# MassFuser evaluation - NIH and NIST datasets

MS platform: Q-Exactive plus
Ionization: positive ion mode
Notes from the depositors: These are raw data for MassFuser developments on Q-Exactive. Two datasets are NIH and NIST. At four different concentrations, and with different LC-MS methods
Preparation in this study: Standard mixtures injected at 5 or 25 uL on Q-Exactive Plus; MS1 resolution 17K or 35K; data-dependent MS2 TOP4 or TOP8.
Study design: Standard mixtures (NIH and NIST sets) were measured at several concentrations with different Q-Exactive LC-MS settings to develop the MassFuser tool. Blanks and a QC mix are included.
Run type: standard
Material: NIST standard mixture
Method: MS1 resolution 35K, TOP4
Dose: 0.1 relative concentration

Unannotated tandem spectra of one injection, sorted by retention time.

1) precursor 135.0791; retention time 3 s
strong (>30%): 93.0449 94.0527 135.0793
medium (5-30%): 84.0320
weak (<5%): 56.0374 68.0372 81.0449 83.0241 95.0558 95.0606

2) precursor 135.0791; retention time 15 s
strong (>30%): 93.0448 94.0526 135.0792
medium (5-30%): 84.0320
weak (<5%): 56.0374 67.0421 68.0372 83.0241 95.0557 95.0605

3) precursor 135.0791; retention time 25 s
strong (>30%): 93.0448 94.0526 135.0792
medium (5-30%): 84.0320
weak (<5%): 56.0374 68.0372 83.0242 95.0557 95.0605

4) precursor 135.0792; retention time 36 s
strong (>30%): 93.0449 94.0527 135.0795
medium (5-30%): 84.0321
weak (<5%): 56.0376 67.0422 68.0374 83.0242 95.0559 95.0606

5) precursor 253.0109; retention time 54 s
strong (>30%): 58.9610 90.9766 99.9871 115.9642 117.9977 136.0082 211.9857 229.9940
medium (5-30%): 154.0190 188.9686

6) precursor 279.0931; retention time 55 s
strong (>30%): 279.0931
medium (5-30%): 80.9481 149.0236 200.9185 213.9233 219.0571 228.9142 237.9072 256.9089
weak (<5%): 214.9234

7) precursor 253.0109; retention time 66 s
strong (>30%): 58.9610 90.9768 99.9871 117.9976 136.0084 154.0191 211.9846 229.9951
medium (5-30%): 115.9643 206.9786

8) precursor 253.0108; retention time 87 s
strong (>30%): 58.9610 90.9767 99.9870 117.9978 136.0082 188.9687 211.9841 229.9951
medium (5-30%): 154.0190 206.9788

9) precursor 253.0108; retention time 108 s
strong (>30%): 58.9610 99.9870 117.9977 136.0085 211.9846 229.9959
medium (5-30%): 90.9769 154.0191 188.9684 206.9795

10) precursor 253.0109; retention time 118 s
strong (>30%): 58.9611 99.9872 117.9978 136.0083 188.9683 206.9793 211.9850 229.9955
medium (5-30%): 90.9768 154.0191

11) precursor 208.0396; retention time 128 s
strong (>30%): 84.9599 143.9971
medium (5-30%): 102.9704 120.9811 125.9864 149.0600 184.9693 185.9281 203.9384
weak (<5%): 162.0075

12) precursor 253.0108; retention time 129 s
strong (>30%): 58.9611 99.9872 117.9977 136.0083 154.0194 206.9799 211.9840 229.9957
medium (5-30%): 90.9768 188.9685

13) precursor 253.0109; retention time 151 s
strong (>30%): 58.9612 99.9871 117.9976 136.0084 188.9693 211.9846 229.9945
medium (5-30%): 90.9768 115.9647 154.0193

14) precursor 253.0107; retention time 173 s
strong (>30%): 99.9871 117.9976 136.0084 154.0193 211.9855 229.9961
medium (5-30%): 58.9613 90.9769 188.9687 206.9790

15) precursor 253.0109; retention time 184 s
strong (>30%): 58.9611 99.9870 117.9977 136.0085 211.9841
medium (5-30%): 115.9642 154.0191 188.9682 206.9793 229.9949

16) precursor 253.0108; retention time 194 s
strong (>30%): 58.9611 99.9870 115.9643 117.9979 136.0081 188.9687 211.9850 229.9951
medium (5-30%): 154.0190 206.9793

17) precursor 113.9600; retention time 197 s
strong (>30%): 71.0295 72.9375 90.9478
medium (5-30%): 55.9349 80.0346 91.0010 96.0808 108.9584 113.9638
weak (<5%): 90.0009

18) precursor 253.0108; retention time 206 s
strong (>30%): 58.9610 99.9871 117.9977 136.0083 206.9792 211.9842 229.9946
medium (5-30%): 115.9636 154.0186 188.9680

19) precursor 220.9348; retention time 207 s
strong (>30%): 90.9767
medium (5-30%): 174.9852 198.0013
weak (<5%): 58.0657 69.0551 84.9596 198.9857

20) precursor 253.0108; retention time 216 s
strong (>30%): 58.9610 99.9871 117.9977 136.0085 188.9683 211.9845 229.9949
medium (5-30%): 115.9645 154.0190 206.9801

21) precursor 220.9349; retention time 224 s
strong (>30%): 90.9768 174.9850
medium (5-30%): 161.0603 198.0008
weak (<5%): 197.0115

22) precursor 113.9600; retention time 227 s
strong (>30%): 71.0294 72.9375 90.9478
medium (5-30%): 55.9349 80.0347 91.0011 96.0809 108.9585 113.9638
weak (<5%): 90.0009

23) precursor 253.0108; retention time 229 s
strong (>30%): 99.9873 117.9977 136.0084 154.0191 211.9850 229.9937
medium (5-30%): 58.9610 115.9641 188.9683 206.9796

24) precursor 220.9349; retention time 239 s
strong (>30%): 90.9767 174.9854
medium (5-30%): 198.0020
weak (<5%): 53.9239

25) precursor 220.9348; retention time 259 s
strong (>30%): 90.9768
medium (5-30%): 174.9849 198.0013
weak (<5%): 54.9467 81.0700

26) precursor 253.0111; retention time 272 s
strong (>30%): 58.9610 99.9871 115.9642 117.9976 136.0084 211.9854 229.9955
medium (5-30%): 116.0022 154.0192 206.9791

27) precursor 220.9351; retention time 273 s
strong (>30%): 90.9768
medium (5-30%): 174.9852 198.0016
weak (<5%): 67.9574 99.1215 114.0885 119.1190 198.9840

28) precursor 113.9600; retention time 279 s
strong (>30%): 71.0295 72.9375 90.9478
medium (5-30%): 55.9349 62.0243 80.0347 91.0010 96.0810 108.9583 113.9638

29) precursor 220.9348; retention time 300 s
strong (>30%): 90.9767
medium (5-30%): 174.9853 198.0016
weak (<5%): 142.1252 199.2509

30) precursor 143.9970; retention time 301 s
strong (>30%): 79.0181 84.9599 122.0193
medium (5-30%): 56.9653 70.0129 88.0233 102.9703 120.0237 120.9809 121.9663

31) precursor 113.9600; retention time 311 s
strong (>30%): 71.0294 72.9374 90.9477
medium (5-30%): 55.9349 80.0345 91.0009 96.0809 108.9587 113.9636
weak (<5%): 79.0545

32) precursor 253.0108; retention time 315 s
strong (>30%): 58.9610 99.9870 117.9975 136.0083 182.0969 211.9845
medium (5-30%): 115.9643 154.0193 188.9685 229.9957

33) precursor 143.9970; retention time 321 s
strong (>30%): 79.0182 84.9599 88.0233 122.0194
medium (5-30%): 56.9653 70.0130 102.9704 120.0237 120.9809 121.9663

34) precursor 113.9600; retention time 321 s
strong (>30%): 71.0294 72.9375 90.9478
medium (5-30%): 55.9349 80.0346 90.0008 91.0011 96.0809 108.9585 113.9638

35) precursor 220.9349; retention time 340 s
strong (>30%): 90.9767
medium (5-30%): 174.9850 198.0008
weak (<5%): 57.0644 67.0918 119.0213 124.0411

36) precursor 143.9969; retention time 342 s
strong (>30%): 79.0181 84.9599 88.0233 122.0194
medium (5-30%): 56.9653 70.0129 102.9704 120.0237 120.9809 121.9663

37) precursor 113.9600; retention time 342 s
strong (>30%): 71.0295 72.9375 90.9478
medium (5-30%): 55.9349 80.0346 90.0009 91.0011 96.0808 108.9585 113.9637

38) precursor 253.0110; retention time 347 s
strong (>30%): 99.9872 117.9975 136.0083 154.0190
medium (5-30%): 58.9610 115.9640 188.9681 206.9789 211.9842 229.9948

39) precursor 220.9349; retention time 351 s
strong (>30%): 90.9767
medium (5-30%): 174.9849 198.0009
weak (<5%): 60.9353 64.0560 75.9034 85.9165 144.1575 145.8581 178.1872

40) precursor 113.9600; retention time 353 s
strong (>30%): 71.0295 72.9375 90.9478
medium (5-30%): 55.9350 80.0346 90.0008 91.0009 96.0808 108.9583 113.9639

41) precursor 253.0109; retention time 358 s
strong (>30%): 99.9870 117.9979 136.0084 154.0186 229.9949
medium (5-30%): 97.9915 115.9640 116.0015 206.9798 211.9841

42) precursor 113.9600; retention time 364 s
strong (>30%): 71.0295 72.9375 90.9478
medium (5-30%): 55.9349 80.0346 90.0007 91.0010 96.0809 108.9585 113.9638

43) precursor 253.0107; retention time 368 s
strong (>30%): 58.9610 99.9871 115.9643 117.9977 136.0082 211.9843 229.9946
medium (5-30%): 154.0192 188.9683 206.9793

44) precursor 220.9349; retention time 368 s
strong (>30%): 90.9767
medium (5-30%): 174.9851 198.0013
weak (<5%): 71.9548 71.9759 103.1290

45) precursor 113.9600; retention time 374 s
strong (>30%): 71.0294 72.9374
medium (5-30%): 55.9349 62.0243 80.0346 90.0010 90.9478 91.0010 96.0809 113.9637

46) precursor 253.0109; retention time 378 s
strong (>30%): 58.9609 99.9873 115.9641 117.9980 136.0085 229.9944
medium (5-30%): 133.9748 154.0188 188.9684 211.9851

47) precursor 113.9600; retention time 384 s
strong (>30%): 71.0295 72.9375 90.9478
medium (5-30%): 55.9349 80.0346 90.0009 91.0010 96.0808 108.9586 113.9637

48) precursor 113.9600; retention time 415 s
strong (>30%): 71.0295 72.9375
medium (5-30%): 55.9349 62.0242 80.0346 90.0008 90.9478 91.0011 96.0808 113.9637

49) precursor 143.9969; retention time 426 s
strong (>30%): 79.0181 84.9599 88.0233 122.0193
medium (5-30%): 56.9653 70.0129 102.9704 121.9662
weak (<5%): 120.0237 120.9810

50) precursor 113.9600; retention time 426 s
strong (>30%): 71.0294 72.9375
medium (5-30%): 55.9349 62.0242 80.0346 90.0009 90.9478 91.0011 96.0810 113.9638

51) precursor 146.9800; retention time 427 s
strong (>30%): 123.9646 124.0151
medium (5-30%): 64.9278 84.9600 88.9527 105.9537 118.9673 122.0195 142.0256
weak (<5%): 97.0077

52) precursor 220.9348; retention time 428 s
strong (>30%): 90.9768 174.9852
medium (5-30%): 198.0012
weak (<5%): 175.9625

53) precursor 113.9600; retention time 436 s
strong (>30%): 71.0295 72.9374
medium (5-30%): 62.0243 80.0347 90.0007 90.9478 91.0011 96.0809 113.9638
weak (<5%): 55.9350

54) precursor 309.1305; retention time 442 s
strong (>30%): 309.1308
medium (5-30%): 59.0498 252.8159 286.9217
weak (<5%): 53.9581

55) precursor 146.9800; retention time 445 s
strong (>30%): 123.9645 124.0150
medium (5-30%): 64.9277 83.0132 84.9598 105.9540 118.9676 122.0196 142.0253 146.9812

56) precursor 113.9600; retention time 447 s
strong (>30%): 71.0295 72.9375
medium (5-30%): 55.9350 80.0346 90.0009 90.9478 91.0010 96.0810 99.0062 113.9638

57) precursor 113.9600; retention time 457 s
strong (>30%): 71.0294 72.9375
medium (5-30%): 55.9349 80.0346 90.0010 90.9478 91.0009 96.0808 113.9636
weak (<5%): 100.0062

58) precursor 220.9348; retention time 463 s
strong (>30%): 90.9767
medium (5-30%): 174.9852 198.0010
weak (<5%): 84.9601 162.0630

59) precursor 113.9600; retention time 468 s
strong (>30%): 71.0294 72.9374
medium (5-30%): 80.0346 90.0008 90.9478 91.0010 96.0810 99.0061 113.9639
weak (<5%): 55.9350

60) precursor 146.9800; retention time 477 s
strong (>30%): 123.9645 124.0151
medium (5-30%): 64.9278 84.9599 97.0077 105.9538 122.0194 123.0229 142.0257
weak (<5%): 88.9526

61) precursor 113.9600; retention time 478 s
strong (>30%): 71.0295 72.9375
medium (5-30%): 55.9350 80.0346 90.0007 90.9478 91.0010 96.0809 99.0057 113.9636

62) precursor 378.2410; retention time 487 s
strong (>30%): 262.2531
medium (5-30%): 82.0654 263.2553
weak (<5%): 76.0393 79.0545 93.0695 95.0853 153.0227 244.8310 343.7278

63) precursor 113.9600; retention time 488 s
strong (>30%): 71.0294 72.9374
medium (5-30%): 55.9350 80.0346 90.0009 90.9477 91.0011 96.0808 113.9639
weak (<5%): 99.0061

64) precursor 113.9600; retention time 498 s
strong (>30%): 71.0294 72.9374
medium (5-30%): 62.0241 80.0346 90.0008 90.9478 91.0010 96.0809 113.9637
weak (<5%): 55.9349

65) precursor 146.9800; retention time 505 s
strong (>30%): 123.9645 124.0151
medium (5-30%): 64.9277 84.9598 88.9527 105.9538 118.9675 122.0194 142.0261
weak (<5%): 146.9806

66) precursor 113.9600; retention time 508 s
strong (>30%): 71.0294 72.9374
medium (5-30%): 55.9349 80.0346 90.0007 90.9478 91.0010 96.0809 113.9638
weak (<5%): 62.0243

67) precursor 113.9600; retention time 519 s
strong (>30%): 71.0294 72.9375
medium (5-30%): 80.0346 90.0007 90.9478 91.0010 96.0809 99.0060 113.9637
weak (<5%): 62.0242

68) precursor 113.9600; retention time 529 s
strong (>30%): 71.0294 72.9375
medium (5-30%): 62.0243 80.0346 90.0008 90.9477 91.0009 96.0809 99.0061 113.9637

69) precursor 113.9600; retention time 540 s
strong (>30%): 71.0295 72.9375
medium (5-30%): 55.9349 80.0346 90.0008 90.9478 91.0009 96.0810 99.0062
weak (<5%): 62.0243

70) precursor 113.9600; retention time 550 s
strong (>30%): 71.0295 72.9375
medium (5-30%): 55.9349 80.0346 90.0008 90.9478 91.0009 96.0809 99.0061 113.9636

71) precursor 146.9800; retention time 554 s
strong (>30%): 123.9645 124.0150
medium (5-30%): 64.9276 84.9598 105.9540 118.9680 122.0199 142.0261
weak (<5%): 83.0132 146.9815

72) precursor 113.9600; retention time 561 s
strong (>30%): 71.0295 72.9375
medium (5-30%): 55.9350 62.0242 80.0346 90.0008 90.9477 91.0010 96.0808 99.0061

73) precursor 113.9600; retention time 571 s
strong (>30%): 71.0294
medium (5-30%): 55.9350 72.9374 80.0346 90.0007 90.9478 91.0009 96.0810
weak (<5%): 100.0244 113.9638

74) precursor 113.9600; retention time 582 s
strong (>30%): 71.0294
medium (5-30%): 72.9375 80.0346 90.0009 90.9478 91.0010 96.0808 99.0061 113.9633
weak (<5%): 100.0060

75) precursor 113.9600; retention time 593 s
strong (>30%): 71.0295 72.9374
medium (5-30%): 80.0346 90.0009 90.9479 91.0010 96.0809
weak (<5%): 55.9350 100.0060 113.9637

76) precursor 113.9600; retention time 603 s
strong (>30%): 71.0295 72.9375
medium (5-30%): 55.9349 62.0243 80.0346 90.0009 90.9479 91.0011 96.0809 99.0063

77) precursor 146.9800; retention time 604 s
strong (>30%): 123.9645 124.0150
medium (5-30%): 64.9277 84.9600 105.9540 122.0191
weak (<5%): 83.0130 97.0076 118.9673 146.9807

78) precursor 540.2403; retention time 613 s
strong (>30%): 343.1951 479.1873
medium (5-30%): 210.9683 228.9776 324.0327 344.1980 470.0047 480.1909 497.1941 526.5117

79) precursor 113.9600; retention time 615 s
strong (>30%): 71.0294
medium (5-30%): 72.9374 80.0346 90.0009 90.9478 91.0010 96.0808 99.0061
weak (<5%): 55.9349 62.0241

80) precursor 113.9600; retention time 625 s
strong (>30%): 71.0294 72.9374
medium (5-30%): 62.0242 80.0346 90.0009 90.9478 91.0010 96.0808 99.0060
weak (<5%): 71.9297

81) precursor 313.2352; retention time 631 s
strong (>30%): 313.2353
medium (5-30%): 124.9914 130.9365 227.0719 241.0769 241.1418 266.9093 277.2162

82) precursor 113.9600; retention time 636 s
strong (>30%): 71.0294
medium (5-30%): 62.0242 72.9374 80.0346 90.0008 90.9477 91.0009 96.0809 99.0060
weak (<5%): 55.9349

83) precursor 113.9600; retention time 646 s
strong (>30%): 71.0295
medium (5-30%): 72.9375 80.0346 90.0008 90.9478 91.0010 96.0809 99.0061
weak (<5%): 55.9349 100.0060

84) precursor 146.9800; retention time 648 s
strong (>30%): 123.9645 124.0150
medium (5-30%): 64.9277 84.9599 105.9540 118.9675 122.0194 142.0257
weak (<5%): 121.9658 146.9810

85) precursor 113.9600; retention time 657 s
strong (>30%): 71.0294
medium (5-30%): 72.9374 80.0346 90.0009 90.9479 91.0010 99.0061
weak (<5%): 55.9349 96.0807 100.0059

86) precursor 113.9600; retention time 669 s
strong (>30%): 71.0295
medium (5-30%): 62.0244 72.9375 80.0346 90.0007 90.9478 91.0009 99.0061
weak (<5%): 55.9349 100.0244

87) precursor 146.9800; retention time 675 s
strong (>30%): 123.9645 124.0151
medium (5-30%): 64.9277 84.9598 105.9539
weak (<5%): 83.0129 118.9675 122.0194 142.0257 146.9806

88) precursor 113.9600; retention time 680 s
strong (>30%): 71.0294
medium (5-30%): 72.9374 80.0345 90.0007 90.9477 91.0009 96.0808 99.0061 100.0060
weak (<5%): 62.0242

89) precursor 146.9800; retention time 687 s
strong (>30%): 123.9645 124.0151
medium (5-30%): 64.9276 84.9599 105.9539 118.9674
weak (<5%): 104.0453 122.0194 142.0254 146.9808

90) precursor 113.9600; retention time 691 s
strong (>30%): 71.0294
medium (5-30%): 72.9374 80.0346 90.0008 90.9478 91.0009 99.0061 100.0060
weak (<5%): 55.9350 62.0242

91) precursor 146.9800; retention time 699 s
strong (>30%): 123.9645 124.0150
medium (5-30%): 64.9277 84.9597 105.9539 118.9675
weak (<5%): 83.0129 122.0196 142.0257 146.9807

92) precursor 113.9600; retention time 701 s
strong (>30%): 71.0294
medium (5-30%): 62.0243 71.9296 72.9374 80.0347 90.0008 90.9479 91.0010 99.0061 100.0060

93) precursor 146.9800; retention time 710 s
strong (>30%): 123.9645 124.0151
medium (5-30%): 64.9276 84.9599 105.9538 118.9677
weak (<5%): 122.0196 122.9698 142.0254 146.9805

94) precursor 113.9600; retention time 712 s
strong (>30%): 71.0294
medium (5-30%): 55.9349 62.0242 72.9374 80.0346 90.0008 90.9477 91.0009 99.0060 100.0059

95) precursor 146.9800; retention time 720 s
strong (>30%): 123.9645 124.0150
medium (5-30%): 64.9276 84.9598 105.9540
weak (<5%): 83.0131 118.9677 121.9662 142.0258 146.9808

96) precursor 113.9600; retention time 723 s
strong (>30%): 71.0295
medium (5-30%): 55.9350 72.9375 80.0346 90.0008 90.9478 91.0011 99.0061 100.0060
weak (<5%): 71.9295

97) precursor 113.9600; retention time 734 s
strong (>30%): 71.0294
medium (5-30%): 72.9374 80.0346 90.0008 90.9478 91.0010 99.0061 100.0060
weak (<5%): 55.9348 62.0242

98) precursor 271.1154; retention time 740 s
strong (>30%): 271.1159
medium (5-30%): 52.9287 69.0705 83.0854 109.1016 192.9109 230.1409 248.9026

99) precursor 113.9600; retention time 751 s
strong (>30%): 71.0295
medium (5-30%): 72.9375 80.0347 90.0009 90.9479 91.0010 99.0061
weak (<5%): 71.9297 100.0059 100.0244

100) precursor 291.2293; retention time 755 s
strong (>30%): 291.2297
medium (5-30%): 173.1052 227.9405 245.9492
weak (<5%): 59.0084 64.0906

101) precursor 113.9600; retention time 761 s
strong (>30%): 71.0295
medium (5-30%): 62.0243 72.9375 80.0346 90.0008 90.9478 91.0010 99.0061 100.0061
weak (<5%): 100.0243

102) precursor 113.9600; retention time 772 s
strong (>30%): 71.0295
medium (5-30%): 72.9375 80.0346 90.0009 90.9478 91.0009 99.0061 100.0060
weak (<5%): 62.0244 71.9297

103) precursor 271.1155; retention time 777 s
strong (>30%): 271.1156
medium (5-30%): 55.0547 57.0702 95.0856 97.1011 136.0092 192.9110 248.9021

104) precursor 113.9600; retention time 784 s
strong (>30%): 71.0295
medium (5-30%): 71.9297 72.9375 80.0346 90.0008 90.9478 91.0009 99.0061 100.0060
weak (<5%): 62.0243

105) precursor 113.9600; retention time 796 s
strong (>30%): 71.0295
medium (5-30%): 72.9375 80.0346 90.0009 90.9478 91.0010 99.0061 100.0060
weak (<5%): 55.9350 62.0243

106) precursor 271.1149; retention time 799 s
strong (>30%): 271.1153
medium (5-30%): 95.0851 132.9758 172.9092 192.9101
weak (<5%): 61.9708 62.0629

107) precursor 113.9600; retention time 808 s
strong (>30%): 71.0295
medium (5-30%): 71.9297 72.9375 80.0346 90.0009 90.9478 91.0010 99.0061 100.0059
weak (<5%): 62.0244

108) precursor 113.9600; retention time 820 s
strong (>30%): 71.0295
medium (5-30%): 72.9375 80.0347 90.0009 90.9478 91.0010 99.0061 100.0058
weak (<5%): 62.0243 71.9298

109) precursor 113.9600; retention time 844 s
strong (>30%): 71.0295
medium (5-30%): 72.9375 80.0346 90.0008 90.9478 91.0009 99.0061 100.0059
weak (<5%): 62.0242 71.9297

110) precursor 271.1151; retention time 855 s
strong (>30%): 271.1155
medium (5-30%): 84.9598 252.2356
weak (<5%): 73.0450 139.8593

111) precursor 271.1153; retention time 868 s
strong (>30%): 271.1149
medium (5-30%): 135.9007 192.9104 225.1072 248.9002
weak (<5%): 53.0282 63.9124

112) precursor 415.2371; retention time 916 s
strong (>30%): 119.0856 313.2048 331.2151
medium (5-30%): 295.1936
weak (<5%): 135.0797 149.0119 314.2073 336.2222 369.2307 415.2379

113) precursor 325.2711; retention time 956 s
strong (>30%): 325.2713
medium (5-30%): 80.9481 192.9044 233.9012 261.8958
weak (<5%): 70.9317 219.0028

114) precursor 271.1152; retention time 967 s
strong (>30%): 271.1156
medium (5-30%): 193.8819 206.9474
weak (<5%): 132.1051

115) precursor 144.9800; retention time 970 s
strong (>30%): 121.9663
medium (5-30%): 62.9295 85.0398 103.9557
weak (<5%): 81.0146 84.9599 90.0197 116.9722 118.9674 144.9824

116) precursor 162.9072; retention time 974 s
strong (>30%): 84.9598 105.0337 113.9639 139.9823
medium (5-30%): 116.9657 117.9804 121.0158 131.9743 139.0264 140.0306

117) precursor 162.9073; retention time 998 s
strong (>30%): 84.9598 105.0335 113.9636 139.0267 139.9819
medium (5-30%): 55.9351 87.9039 117.9791 122.0717 158.9616

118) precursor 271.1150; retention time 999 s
strong (>30%): 271.1156
medium (5-30%): 80.9485 81.0475 208.7981 228.1111
